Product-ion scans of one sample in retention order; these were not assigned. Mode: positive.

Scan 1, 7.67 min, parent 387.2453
mz                   Relative intensity %
-----------------------------------------
167.1077             100
185.1179             89
143.0705             55
111.0801             40
125.0613             24
203.1297             20
121.1008             15
168.1106             13
186.1225             10
93.0730              8

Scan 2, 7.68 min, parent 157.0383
mz                   Relative intensity %
-----------------------------------------
79.0216              100
116.0044             20
146.0056             15
106.9969             8
125.0085             4
80.0222              4

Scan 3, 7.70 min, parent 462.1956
mz                   Relative intensity %
-----------------------------------------
462.1900             100
310.1284             60
311.1311             22
323.0485             19
283.0557             18
279.1046             8
377.1205             8
278.1015             7
359.1176             7
324.0602             6

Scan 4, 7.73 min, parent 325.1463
mz                   Relative intensity %
-----------------------------------------
325.1423             100
163.0397             49
246.9323             8
168.9184             6
285.2776             5
123.0456             4
323.1893             4
163.0733             4
323.0878             3
170.9134             3

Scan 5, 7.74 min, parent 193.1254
mz                   Relative intensity %
-----------------------------------------
189.0700             100
193.1228             89
123.0456             75
175.1090             39
114.0945             21
163.0383             18
135.0454             17
137.0568             14
107.0845             11
177.1260             10

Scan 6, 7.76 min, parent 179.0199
mz                   Relative intensity %
-----------------------------------------
101.0038             100
163.0772             16
119.0508             8
163.0399             6
102.9988             6
158.0367             5
177.0585             5
102.0067             4

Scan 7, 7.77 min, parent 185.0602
mz                   Relative intensity %
-----------------------------------------
163.1143             100
141.9623             91
145.1063             66
127.0924             51
146.1085             43
113.9638             42
161.1031             41
144.9869             41
163.9419             35
142.9631             32

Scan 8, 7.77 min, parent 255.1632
mz                   Relative intensity %
-----------------------------------------
195.1394             100
178.9456             37
255.1593             29
181.0862             26
196.1422             19
151.1480             12
196.9597             11
219.2102             10
134.9591             8
212.9753             8

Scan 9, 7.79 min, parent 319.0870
mz                   Relative intensity %
-----------------------------------------
287.0561             100
259.0617             80
215.0720             38
162.9742             22
288.0602             18
213.0551             15
180.9858             14
260.0630             13
240.9896             13
291.1025             8

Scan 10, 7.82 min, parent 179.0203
mz                   Relative intensity %
-----------------------------------------
101.0035             100
119.0491             13
102.9987             7
163.0408             6
177.0591             4
134.9552             3

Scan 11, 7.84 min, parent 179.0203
mz                   Relative intensity %
-----------------------------------------
101.0034             100
119.0493             16
162.9723             9
163.0410             8
102.9990             7
177.0577             5
119.0149             5
102.0057             3

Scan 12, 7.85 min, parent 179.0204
mz                   Relative intensity %
-----------------------------------------
101.0033             100
119.0488             13
163.0361             6
177.0522             6
102.9993             5
102.0052             4
135.0428             4
91.0555              4

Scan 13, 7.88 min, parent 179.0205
mz                   Relative intensity %
-----------------------------------------
101.0034             100
163.0397             10
119.0508             10
162.9731             6
102.9979             5
135.0452             5
119.0169             3

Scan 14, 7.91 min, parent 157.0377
mz                   Relative intensity %
-----------------------------------------
79.0212              100
116.0054             35
146.0078             17
125.0108             11
106.9958             6

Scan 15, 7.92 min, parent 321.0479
mz                   Relative intensity %
-----------------------------------------
289.0168             100
321.0432             21
290.0193             19
307.0263             6
291.0177             5
233.0255             4

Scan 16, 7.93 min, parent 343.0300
mz                   Relative intensity %
-----------------------------------------
325.2367             100
326.2401             24
113.0594             13
307.2263             8
137.1324             6
153.0908             5
155.1430             5
289.2177             5
95.0862              5
177.1633             4

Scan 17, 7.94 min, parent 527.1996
mz                   Relative intensity %
-----------------------------------------
327.0871             100
195.0650             85
299.0927             78
367.1168             52
359.1174             51
271.0952             47
300.0969             43
219.0631             28
329.0996             24
331.1157             24

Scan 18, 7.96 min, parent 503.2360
mz                   Relative intensity %
-----------------------------------------
281.1542             100
341.1753             63
239.1074             26
282.1576             22
323.1643             21
342.1781             17
211.1123             9
309.1480             8
383.1855             8
253.1585             5

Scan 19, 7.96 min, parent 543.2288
mz                   Relative intensity %
-----------------------------------------
423.1779             100
483.1979             89
363.1571             66
281.1533             29
484.2014             21
424.1801             19
239.1059             13
364.1605             12
211.1132             6
341.1725             5

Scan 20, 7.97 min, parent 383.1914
mz                   Relative intensity %
-----------------------------------------
281.1534             100
341.1747             56
239.1071             29
282.1562             21
342.1768             14
323.1632             11
211.1113             6
240.1117             5
309.1489             4
238.1004             3

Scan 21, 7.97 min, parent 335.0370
mz                   Relative intensity %
-----------------------------------------
303.0057             100
317.0804             46
305.0034             28
304.0082             21
318.0831             9

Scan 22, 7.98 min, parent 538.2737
mz                   Relative intensity %
-----------------------------------------
281.1541             100
341.1753             90
323.1641             48
383.1851             22
342.1780             21
282.1566             18
239.1073             17
309.1474             14
324.1673             10
291.1376             8

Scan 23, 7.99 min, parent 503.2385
mz                   Relative intensity %
-----------------------------------------
281.1556             100
341.1766             71
323.1649             23
282.1578             16
342.1788             15
239.1074             15
383.1859             8
309.1486             7
211.1120             5
324.1676             5

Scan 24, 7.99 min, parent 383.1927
mz                   Relative intensity %
-----------------------------------------
281.1541             100
341.1751             64
239.1067             26
282.1574             22
342.1774             16
323.1643             15
240.1095             5
211.1135             4
324.1693             4
299.1655             4

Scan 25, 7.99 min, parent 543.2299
mz                   Relative intensity %
-----------------------------------------
483.1993             100
423.1778             96
363.1560             64
281.1552             29
424.1830             27
484.2017             26
364.1626             15
239.1076             10
282.1576             7
341.1743             6

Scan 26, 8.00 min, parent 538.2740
mz                   Relative intensity %
-----------------------------------------
281.1540             100
341.1751             86
323.1634             47
383.1849             23
282.1566             19
342.1777             19
239.1070             16
309.1480             13
324.1668             10
291.1371             8

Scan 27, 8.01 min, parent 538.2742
mz                   Relative intensity %
-----------------------------------------
281.1535             100
341.1746             100
323.1638             57
383.1857             28
342.1781             22
282.1581             18
309.1474             17
239.1090             15
324.1659             12
253.1582             8

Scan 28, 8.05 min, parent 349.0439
mz                   Relative intensity %
-----------------------------------------
317.0116             100
318.0151             17
335.0244             9
319.0088             7
215.1047             4
347.1499             3

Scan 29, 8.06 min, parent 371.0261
mz                   Relative intensity %
-----------------------------------------
232.9561             100
295.0895             68
250.9654             55
107.0843             49
165.0542             47
99.0822              45
153.0901             38
171.1367             37
325.0738             36
97.0648              32

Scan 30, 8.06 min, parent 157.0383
mz                   Relative intensity %
-----------------------------------------
79.0208              100
116.0053             26
146.0078             10
81.0172              7
125.0117             5
107.0035             5
80.0258              4

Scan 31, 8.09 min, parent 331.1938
mz                   Relative intensity %
-----------------------------------------
318.0755             100
303.0521             83
313.1782             57
149.0590             56
253.1870             46
254.9841             45
95.0828              42
221.1152             41
203.0295             39
79.0207              39

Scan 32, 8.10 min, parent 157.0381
mz                   Relative intensity %
-----------------------------------------
79.0216              100
116.0041             16
146.0066             14
81.0172              5
125.0081             4
116.9751             4
107.0020             4
106.9905             4
80.0235              3

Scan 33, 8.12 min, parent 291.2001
mz                   Relative intensity %
-----------------------------------------
273.1103             100
135.0808             66
273.1849             64
217.0491             51
217.1560             50
230.9629             40
163.1110             36
109.0654             35
152.9470             34
147.0815             28

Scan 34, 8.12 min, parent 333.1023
mz                   Relative intensity %
-----------------------------------------
318.0740             100
303.0489             59
331.1888             13
331.1547             12
319.0789             10
304.0540             7
258.0900             6
203.0310             4
149.0563             4
257.9772             4

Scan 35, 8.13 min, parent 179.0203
mz                   Relative intensity %
-----------------------------------------
101.0035             100
119.0495             12
163.0397             8
102.9978             4

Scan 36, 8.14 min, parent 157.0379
mz                   Relative intensity %
-----------------------------------------
79.0211              100
116.0035             12
125.0094             11
146.0054             9
81.0180              6
106.9949             5

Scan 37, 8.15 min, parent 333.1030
mz                   Relative intensity %
-----------------------------------------
303.0526             100
318.0743             81
331.1912             61
331.1513             23
304.0584             17
319.0773             15
149.0605             15
283.0841             12
303.0017             12
258.0810             10

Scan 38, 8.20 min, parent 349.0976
mz                   Relative intensity %
-----------------------------------------
229.0498             100
289.0710             100
290.0738             17
230.0536             15
99.0805              3

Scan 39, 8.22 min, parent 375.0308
mz                   Relative intensity %
-----------------------------------------
153.1000             100
199.1337             83
373.1940             79
79.0247              72
141.0226             72
185.1141             72
159.0248             70
221.1859             67
355.2637             61
356.2749             60

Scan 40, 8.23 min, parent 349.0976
mz                   Relative intensity %
-----------------------------------------
289.0714             100
229.0490             87
290.0772             13
230.0520             10
99.0792              9
231.1366             6
321.0150             5
257.0453             5
249.0313             5
213.1341             4

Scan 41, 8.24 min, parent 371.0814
mz                   Relative intensity %
-----------------------------------------
354.2638             100
294.2420             97
336.2511             73
321.0142             58
140.1405             56
182.1545             34
355.2667             29
285.1696             27
295.2446             25
314.9765             25

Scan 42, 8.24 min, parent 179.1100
mz                   Relative intensity %
-----------------------------------------
179.1076             100
101.0028             55
151.0735             10
119.0480             9
163.0401             5
91.0530              3
152.0768             2
102.9981             2
121.0667             2

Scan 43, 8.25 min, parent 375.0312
mz                   Relative intensity %
-----------------------------------------
373.1284             100
343.0027             61
321.0110             43
199.1311             36

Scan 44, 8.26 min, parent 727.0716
mz                   Relative intensity %
-----------------------------------------
375.0261             100
376.0277             14
377.0218             13

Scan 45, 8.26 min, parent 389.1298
mz                   Relative intensity %
-----------------------------------------
211.0606             100
357.0965             62
193.0504             51
358.1007             13
329.1019             12
212.0635             11
137.0597             9
165.0543             7
194.0540             6

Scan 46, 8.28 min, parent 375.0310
mz                   Relative intensity %
-----------------------------------------
373.1281             100
181.0506             8
358.1040             5

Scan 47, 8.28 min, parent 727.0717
mz                   Relative intensity %
-----------------------------------------
375.0251             100
377.0209             18
376.0264             16

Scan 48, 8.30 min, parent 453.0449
mz                   Relative intensity %
-----------------------------------------
375.0240             100
223.0607             40
377.0203             25
376.0276             16
224.0665             4

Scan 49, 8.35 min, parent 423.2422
mz                   Relative intensity %
-----------------------------------------
239.1243             100
225.1102             28
240.1281             12
207.1012             9
406.1603             8
379.2418             6
199.0199             3
223.0966             3

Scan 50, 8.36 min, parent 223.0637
mz                   Relative intensity %
-----------------------------------------
223.0611             100
165.0552             11
141.9556             9
163.0449             8
207.1750             8
189.1653             6
162.9734             6
109.1028             5
179.1832             5
121.0640             5

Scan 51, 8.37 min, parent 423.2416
mz                   Relative intensity %
-----------------------------------------
423.2354             100
239.1253             16
225.1112             3
207.0978             2
421.2195             2
406.1776             1
199.0163             1
240.1314             1
223.0926             1
165.0190             1

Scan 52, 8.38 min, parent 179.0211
mz                   Relative intensity %
-----------------------------------------
101.0027             100
119.0499             16
102.0072             9
163.0391             6
91.0533              5
120.0527             5
177.0576             5
84.9586              4
162.9760             4
139.9632             3

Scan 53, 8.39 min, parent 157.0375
mz                   Relative intensity %
-----------------------------------------
79.0216              100
116.0055             19
146.0086             13
125.0081             10
128.9515             4
81.0165              4
80.0230              3
147.0055             3

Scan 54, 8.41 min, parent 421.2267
mz                   Relative intensity %
-----------------------------------------
223.0951             100
224.0980             13
221.1153             4

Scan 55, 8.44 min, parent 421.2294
mz                   Relative intensity %
-----------------------------------------
223.0957             100
224.0977             12
221.1160             4

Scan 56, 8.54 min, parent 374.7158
mz                   Relative intensity %
-----------------------------------------
159.0292             100
141.0188             38
286.2381             20
177.0372             16
111.1167             15
286.6971             12
360.3260             8
373.1235             7
268.2247             6
250.2161             6

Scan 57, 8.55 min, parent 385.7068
mz                   Relative intensity %
-----------------------------------------
384.1382             100
309.1656             50
376.6927             48
367.6895             44
346.6840             31
377.1867             28
368.1930             26
308.9774             21
141.0155             18
169.1233             16

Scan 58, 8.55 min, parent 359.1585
mz                   Relative intensity %
-----------------------------------------
195.0688             100
191.0722             44
196.0695             11
192.0745             5

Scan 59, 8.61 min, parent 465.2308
mz                   Relative intensity %
-----------------------------------------
136.0395             100
219.0770             49
127.0760             40
237.0880             14
229.1430             8
220.0809             8
137.0430             7
128.0799             3

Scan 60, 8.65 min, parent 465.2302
mz                   Relative intensity %
-----------------------------------------
136.0390             100
127.0753             45
219.0767             43
237.0865             10
137.0444             10
229.1427             8
220.0775             5
463.1856             4
128.0797             4

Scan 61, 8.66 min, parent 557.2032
mz                   Relative intensity %
-----------------------------------------
381.1335             100
378.1223             64
479.1413             54
387.1295             44
461.1424             21
201.0764             18
481.1402             15
359.1441             14
195.0637             13
199.0500             13

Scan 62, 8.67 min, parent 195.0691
mz                   Relative intensity %
-----------------------------------------
193.1218             100
163.0395             71
154.9645             37
113.9397             36
193.1468             25
118.0884             23
109.1039             21
135.0436             19
163.0624             19
109.0640             19

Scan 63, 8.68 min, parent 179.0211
mz                   Relative intensity %
-----------------------------------------
101.0029             100
119.0482             12
163.0417             7
102.9996             4

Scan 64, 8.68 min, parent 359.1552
mz                   Relative intensity %
-----------------------------------------
195.0655             100
191.0704             34
196.0690             11
192.0749             4

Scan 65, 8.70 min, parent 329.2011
mz                   Relative intensity %
-----------------------------------------
255.1956             100
209.1904             89
237.1852             42
265.1798             23
210.1943             19
191.1795             15
247.1693             14
256.1984             14
283.1894             11
293.1743             10

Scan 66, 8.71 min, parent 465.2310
mz                   Relative intensity %
-----------------------------------------
136.0396             100
219.0764             55
463.1856             54
127.0755             47
237.0851             13
229.1444             10
220.0912             8
137.0420             5
265.1801             4
128.0784             4

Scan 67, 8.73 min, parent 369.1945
mz                   Relative intensity %
-----------------------------------------
255.1952             100
351.1797             55
209.1908             43
237.1827             43
279.1932             42
323.1843             32
265.1811             31
169.0125             24
283.1913             22
247.1663             17

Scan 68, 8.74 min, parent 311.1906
mz                   Relative intensity %
-----------------------------------------
265.1818             100
247.1690             67
293.1721             52
209.1894             51
79.0208              39
275.1625             36
152.9456             30
232.9628             29
191.1809             27
256.1981             26

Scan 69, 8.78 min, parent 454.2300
mz                   Relative intensity %
-----------------------------------------
364.1533             100
436.2120             78
382.1654             52
396.1808             28
404.1849             27
365.1577             23
437.2149             18
340.1154             16
73.0646              12
394.1645             11

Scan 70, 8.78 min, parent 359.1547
mz                   Relative intensity %
-----------------------------------------
195.0658             100
191.0701             29
196.0705             12
357.2474             4
192.0729             4
341.1348             4

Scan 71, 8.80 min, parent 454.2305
mz                   Relative intensity %
-----------------------------------------
364.1534             100
436.2127             54
382.1649             36
365.1566             27
396.1772             22
404.1893             16
380.1884             14
394.1635             13
437.2163             8
340.1195             8

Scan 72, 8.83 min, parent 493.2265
mz                   Relative intensity %
-----------------------------------------
164.0346             100
127.0756             55
247.0714             38
136.0392             34
219.0767             29
265.0822             14
229.1447             13
165.0373             9
248.0737             5
128.0793             4

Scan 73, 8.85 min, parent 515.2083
mz                   Relative intensity %
-----------------------------------------
352.1724             100
186.0156             55
251.1249             22
353.1749             17
287.0629             17
124.0366             15
187.0191             6
127.0742             6

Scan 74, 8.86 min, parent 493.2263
mz                   Relative intensity %
-----------------------------------------
164.0343             100
127.0754             50
247.0709             42
136.0394             33
219.0762             31
265.0814             15
229.1449             10
165.0368             10
248.0737             7
128.0796             4

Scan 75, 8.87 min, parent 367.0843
mz                   Relative intensity %
-----------------------------------------
365.1364             100
297.0189             53
225.1586             47
345.0943             43
228.9883             43
265.0708             43
352.0566             41
307.2091             38
79.0196              36
289.1421             36

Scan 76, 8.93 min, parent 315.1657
mz                   Relative intensity %
-----------------------------------------
297.1481             100
241.0857             97
255.1019             69
239.1631             24
259.0967             20
242.0871             17
298.1569             16
223.0700             15
257.0115             15
256.1080             13

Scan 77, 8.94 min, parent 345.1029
mz                   Relative intensity %
-----------------------------------------
330.0730             100
331.0757             18
315.0511             8
332.0751             4
289.1056             4

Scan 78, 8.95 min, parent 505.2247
mz                   Relative intensity %
-----------------------------------------
127.0759             100
178.0500             86
164.0345             61
136.0399             47
219.0770             43
247.0709             34
261.0869             34
241.1426             19
265.0840             11
229.1433             11

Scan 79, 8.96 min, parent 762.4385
mz                   Relative intensity %
-----------------------------------------
378.3354             100
396.3455             56
744.4109             49
360.3247             36
379.3401             27
301.2910             27
726.4016             21
336.3249             19
745.4205             19
397.3481             15

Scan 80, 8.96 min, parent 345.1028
mz                   Relative intensity %
-----------------------------------------
330.0744             100
331.0770             14
315.0451             8
332.0767             4

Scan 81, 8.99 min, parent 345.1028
mz                   Relative intensity %
-----------------------------------------
330.0738             100
331.0748             13
315.0576             5
332.0796             4

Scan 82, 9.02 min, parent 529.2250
mz                   Relative intensity %
-----------------------------------------
200.0310             100
352.1720             96
301.0783             35
364.1671             19
251.1267             17
365.1754             14
353.1761             13
186.0164             13
201.0360             10
124.0394             10

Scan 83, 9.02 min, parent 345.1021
mz                   Relative intensity %
-----------------------------------------
330.0741             100
331.0751             14
315.0484             9
330.1171             6
163.0754             6
135.1132             3
151.0365             3

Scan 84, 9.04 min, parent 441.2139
mz                   Relative intensity %
-----------------------------------------
131.0494             100
242.1196             16
366.1675             12
103.0539             12
132.0539             10
162.0561             7
386.2051             7
367.1701             5
275.1387             4
341.1888             3

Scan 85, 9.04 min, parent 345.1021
mz                   Relative intensity %
-----------------------------------------
345.0969             100
330.0719             19
331.0732             3
329.0593             1
151.0418             1
315.0520             1
271.0941             1
343.1940             1

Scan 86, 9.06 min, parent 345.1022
mz                   Relative intensity %
-----------------------------------------
330.0722             100
331.0754             9
332.0625             5
163.0794             4
286.0473             4

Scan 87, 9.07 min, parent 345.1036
mz                   Relative intensity %
-----------------------------------------
330.0718             100
331.0810             13
315.0414             8
163.0788             8
293.1770             7
263.1591             6
237.2174             6
275.0355             6
291.1942             6
275.9859             5

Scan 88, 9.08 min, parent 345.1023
mz                   Relative intensity %
-----------------------------------------
330.0724             100
331.0735             9
315.0412             8
289.1071             7
327.2165             7
215.0774             6
303.1248             6
217.0515             5
257.0797             5
343.2267             5

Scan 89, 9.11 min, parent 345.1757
mz                   Relative intensity %
-----------------------------------------
289.1078             100
303.1223             89
217.0504             47
231.0661             33
215.0719             25
229.0866             22
257.0822             20
304.1258             18
290.1100             17
271.0966             16

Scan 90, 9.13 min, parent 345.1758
mz                   Relative intensity %
-----------------------------------------
289.1074             100
303.1229             82
217.0492             40
231.0661             24
215.0708             21
229.0850             17
290.1114             16
257.0828             15
271.0977             14
304.1254             13

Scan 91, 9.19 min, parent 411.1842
mz                   Relative intensity %
-----------------------------------------
217.0840             100
333.2034             38
342.1428             22
409.1141             22
235.0923             12
409.1821             9
95.0870              9
179.1090             9
203.0304             8
343.1529             6

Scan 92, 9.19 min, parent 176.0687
mz                   Relative intensity %
-----------------------------------------
149.0599             100
119.0487             27
121.0266             27
144.0333             22
146.0066             18
176.0714             16
84.9950              13
116.0040             13
125.0101             11
103.0081             10

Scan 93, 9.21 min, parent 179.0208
mz                   Relative intensity %
-----------------------------------------
101.0028             100
149.0600             78
119.0494             20
144.0335             18
163.0417             11
121.0259             10
103.0029             9
84.9987              8
150.0627             8
97.9914              7

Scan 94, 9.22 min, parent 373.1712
mz                   Relative intensity %
-----------------------------------------
195.0658             100
205.0862             37
196.0686             13
177.0562             7
206.0889             4
341.0821             4

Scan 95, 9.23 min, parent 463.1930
mz                   Relative intensity %
-----------------------------------------
199.0152             100
389.1869             31
136.0366             19
135.1150             14
267.0800             13
213.0283             8
107.0839             8
121.0998             8
149.1326             6
255.0744             6

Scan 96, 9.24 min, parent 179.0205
mz                   Relative intensity %
-----------------------------------------
101.0033             100
149.0607             30
163.0421             13
119.0488             11
103.0043             8
162.9764             7
144.0341             7
121.0268             6
97.9925              5
126.0204             3

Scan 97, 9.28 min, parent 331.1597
mz                   Relative intensity %
-----------------------------------------
255.1023             100
299.1272             50
244.1100             29
256.1060             20
199.0403             14
297.1491             11
213.0555             11
300.1304             10
241.0876             6
298.1545             4

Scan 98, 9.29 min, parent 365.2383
mz                   Relative intensity %
-----------------------------------------
231.1388             100
161.0605             57
187.1117             37
232.1437             18
213.1270             16
203.1431             16
133.0648             15
189.1279             13
162.0627             8
201.1280             7

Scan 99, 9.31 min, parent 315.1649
mz                   Relative intensity %
-----------------------------------------
241.0863             100
255.1021             78
297.1488             72
259.0972             37
273.1127             32
242.0894             17
298.1528             15
256.1051             15
223.0760             12
260.1003             6

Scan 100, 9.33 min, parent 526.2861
mz                   Relative intensity %
-----------------------------------------
276.1214             100
277.1247             18
524.1885             5
447.1898             5
508.2711             3

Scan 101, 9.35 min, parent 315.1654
mz                   Relative intensity %
-----------------------------------------
241.0866             100
297.1495             96
255.1025             83
259.0974             23
298.1526             20
273.1121             19
242.0895             17
256.1053             14
223.0761             13
243.0994             5

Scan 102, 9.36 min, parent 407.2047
mz                   Relative intensity %
-----------------------------------------
199.0164             100
201.0147             24
389.1866             17
135.1174             11
200.0222             9
189.1640             8
390.1890             8
227.0466             7
177.1637             7
121.1007             6

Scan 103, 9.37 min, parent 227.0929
mz                   Relative intensity %
-----------------------------------------
216.0830             100
204.0701             84
195.0690             81
111.9823             62
225.1130             56
168.9185             52
169.0180             45
181.9566             43
207.0741             42
145.9309             41

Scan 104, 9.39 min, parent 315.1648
mz                   Relative intensity %
-----------------------------------------
241.0868             100
255.1022             92
297.1497             81
259.0965             40
273.1147             34
242.0903             19
298.1496             17
256.1048             16
223.0762             15
274.1152             6

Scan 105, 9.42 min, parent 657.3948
mz                   Relative intensity %
-----------------------------------------
255.1968             100
283.1918             87
237.1860             57
209.1912             47
311.1863             45
265.1808             32
293.1754             21
247.1702             20
256.1997             15
284.1941             13

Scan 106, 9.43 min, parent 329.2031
mz                   Relative intensity %
-----------------------------------------
255.1965             100
209.1911             78
237.1861             53
265.1807             22
256.1998             18
247.1700             15
210.1941             14
293.1755             13
283.1904             13
191.1802             11

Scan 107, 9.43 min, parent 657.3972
mz                   Relative intensity %
-----------------------------------------
255.1962             100
283.1914             93
237.1859             62
209.1911             51
311.1863             51
265.1805             35
247.1692             23
293.1758             22
256.1991             16
284.1945             15

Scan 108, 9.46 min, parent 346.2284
mz                   Relative intensity %
-----------------------------------------
255.1953             100
283.1892             63
237.1852             42
209.1913             40
99.0802              37
249.1490             35
311.1847             28
231.1383             28
265.1792             22
213.1288             17

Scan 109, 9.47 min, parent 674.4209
mz                   Relative intensity %
-----------------------------------------
346.2236             100
311.1875             22
329.1955             21
347.2234             18
283.1919             17
209.1924             7
389.2259             6
351.1772             6
349.2395             6
312.1881             6

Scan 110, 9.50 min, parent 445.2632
mz                   Relative intensity %
-----------------------------------------
403.2088             100
385.2352             25
404.2119             23
421.2178             14
287.1250             13
325.2147             5
386.2373             4
405.2149             4

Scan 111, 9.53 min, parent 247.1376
mz                   Relative intensity %
-----------------------------------------
185.1326             100
229.1225             83
230.1289             20
187.0773             19
201.1278             18
186.1358             18
217.1200             17
175.0746             17
143.0853             15
211.1130             15

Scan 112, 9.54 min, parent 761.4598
mz                   Relative intensity %
-----------------------------------------
363.2170             100
247.1335             48
364.2177             19
229.1222             18
185.1329             16
265.1452             16
248.1352             6
217.1225             5
99.0803              4
381.2300             3

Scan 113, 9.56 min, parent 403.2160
mz                   Relative intensity %
-----------------------------------------
199.0179             100
287.1226             78
324.1929             47
165.1222             43
235.0350             35
198.9421             27
79.0196              26
80.8699              26
326.6705             26
325.1923             25

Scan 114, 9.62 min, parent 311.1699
mz                   Relative intensity %
-----------------------------------------
137.0599             100
163.0754             29
257.0812             22
271.0963             18
138.0631             9
131.0473             5
164.0779             3

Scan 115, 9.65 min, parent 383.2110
mz                   Relative intensity %
-----------------------------------------
293.2072             100
305.1491             93
365.1911             56
337.1963             50
351.1765             34
183.0287             32
321.2052             31
306.1522             22
294.2119             21
118.0591             11

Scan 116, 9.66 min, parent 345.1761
mz                   Relative intensity %
-----------------------------------------
273.1119             100
217.0488             41
271.0962             36
313.1432             31
231.0650             30
199.0408             28
213.0547             26
257.0803             19
265.1809             18
274.1172             17

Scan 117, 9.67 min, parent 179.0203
mz                   Relative intensity %
-----------------------------------------
101.0030             100
161.0611             62
91.0553              32
119.0503             21
163.0402             10
170.0670             7
102.0079             5
102.9983             4

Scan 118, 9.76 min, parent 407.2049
mz                   Relative intensity %
-----------------------------------------
199.0166             100
201.0133             22
389.1858             19
135.1163             9
200.0201             8
227.0462             7
191.1808             7
189.1640             6
407.2011             5
249.1855             5

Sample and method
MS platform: Maxis II HD Bruker q-TOF
Method: filtering window 4 Da
Material: NIH natural products library plate 15
Title: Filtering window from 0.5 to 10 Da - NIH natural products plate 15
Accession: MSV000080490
